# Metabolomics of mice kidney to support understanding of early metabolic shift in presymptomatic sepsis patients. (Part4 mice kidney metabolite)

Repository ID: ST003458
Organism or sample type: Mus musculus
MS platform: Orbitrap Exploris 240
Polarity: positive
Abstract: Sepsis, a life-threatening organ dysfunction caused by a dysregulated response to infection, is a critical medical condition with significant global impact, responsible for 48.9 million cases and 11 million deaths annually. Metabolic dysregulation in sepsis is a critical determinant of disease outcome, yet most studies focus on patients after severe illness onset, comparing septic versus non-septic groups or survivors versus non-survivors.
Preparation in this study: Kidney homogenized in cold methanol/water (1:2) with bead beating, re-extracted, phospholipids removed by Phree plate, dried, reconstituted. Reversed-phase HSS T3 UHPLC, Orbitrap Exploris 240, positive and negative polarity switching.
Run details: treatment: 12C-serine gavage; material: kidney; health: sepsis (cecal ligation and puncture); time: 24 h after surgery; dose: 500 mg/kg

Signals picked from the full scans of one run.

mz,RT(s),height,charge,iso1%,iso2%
290.182,269,1.4e6,1,11,-
258.108,269,1.3e6,-,-,-
508.796,269,6.0e5,2,65,-
310.176,269,2.4e6,1,15,-
126.066,269,9.4e5,-,-,-
204.087,269,9.0e5,-,-,-
236.113,269,7.0e5,-,-,-
304.139,269,5.9e5,-,-,-
186.076,269,3.8e5,-,-,-
258.095,269,3.5e5,-,-,-
318.177,270,1.6e6,1,14,-
260.197,270,1.1e6,-,-,-
281.519,270,9.7e5,3,39,-
421.775,270,7.3e5,2,43,-
69.045,270,4.4e5,-,-,-
372.698,270,3.9e5,2,38,-
214.127,271,6.3e5,-,-,-
356.193,271,5.6e5,-,-,-
233.642,271,4.6e5,2,21,-
306.155,271,2.0e6,-,-,-
279.101,271,6.9e5,-,-,-
354.214,271,6.9e5,1,17,-
331.234,271,6.7e5,-,-,-
505.262,271,4.6e5,2,35,-
420.198,271,3.8e5,-,-,-
478.938,271,3.8e5,-,-,-
371.113,272,2.1e6,1,16,-
289.151,272,9.3e5,-,-,-
249.108,272,5.9e5,-,-,-
261.144,273,1.9e6,-,-,-
118.086,273,8.2e5,-,-,-
458.236,273,8.2e5,1,19,-
326.182,273,7.1e5,-,-,-
253.149,273,6.3e5,-,-,-
381.159,273,1.4e6,-,-,-
288.665,273,1.3e6,-,-,-
276.101,273,8.7e5,-,-,-
288.916,273,7.4e5,-,-,-
505.288,273,5.2e5,-,-,-
446.261,273,4.8e5,-,-,-
603.283,273,3.7e5,-,-,-
389.240,273,3.6e5,-,-,-
337.192,273,3.5e5,-,-,-
468.601,274,1.6e6,3,88,-
402.524,274,9.9e5,3,71,-
344.709,274,9.7e5,-,-,-
175.023,274,4.1e5,-,-,-
336.195,274,3.6e5,-,-,-
360.188,275,4.0e5,-,-,-
208.653,275,3.7e5,2,19,-
383.229,275,2.0e6,1,17,-
408.190,275,9.4e5,2,47,-
180.102,275,8.3e5,-,-,-
287.682,275,6.0e5,2,25,-
508.299,275,5.3e5,2,45,-
272.682,275,4.2e5,2,25,-
290.135,275,4.0e5,-,-,-
277.158,276,2.3e6,2,24,-
310.140,276,1.5e6,-,-,-
347.229,276,1.4e6,1,14,-
262.140,276,1.4e6,1,11,-
229.118,276,1.1e6,1,11,-
344.147,276,9.7e5,-,-,-
197.090,276,8.7e5,-,-,-
553.310,276,7.8e5,-,-,-
346.172,276,6.8e5,1,16,-
282.143,276,5.9e5,-,-,-
297.108,276,3.8e5,-,-,-
368.154,276,3.5e5,-,-,-
245.077,277,1.9e6,1,9,-
283.129,277,1.7e6,1,13,-
86.096,277,1.3e6,1,6,-
468.220,277,1.2e6,1,23,-
410.234,277,7.8e5,3,54,-
374.240,277,5.9e5,-,-,-
614.848,277,5.0e5,-,-,-
255.132,277,4.2e5,-,-,-
215.139,277,3.9e5,-,-,-
306.155,277,1.3e6,1,13,-
464.801,277,7.2e5,2,41,-
402.246,277,5.2e5,-,-,-
222.656,278,1.9e6,2,19,-
422.256,278,1.3e6,2,43,-
350.181,278,1.0e6,1,17,-
390.704,278,1.0e6,2,38,-
150.058,278,9.7e5,1,7,-
499.236,278,9.6e5,2,47,-
407.177,278,4.4e5,-,-,-
90.055,278,3.8e5,-,-,-
331.234,279,2.4e6,1,16,-
267.145,279,4.4e5,-,-,-
232.129,279,2.1e6,1,8,-
278.117,279,1.9e6,1,11,-
214.119,279,1.6e6,-,-,-
215.103,279,1.6e6,1,8,-
287.669,279,7.9e5,-,-,-
244.171,279,5.0e5,-,-,-
373.220,279,4.5e5,2,35,-
261.090,279,3.7e5,-,-,-
86.060,280,1.6e6,-,-,-
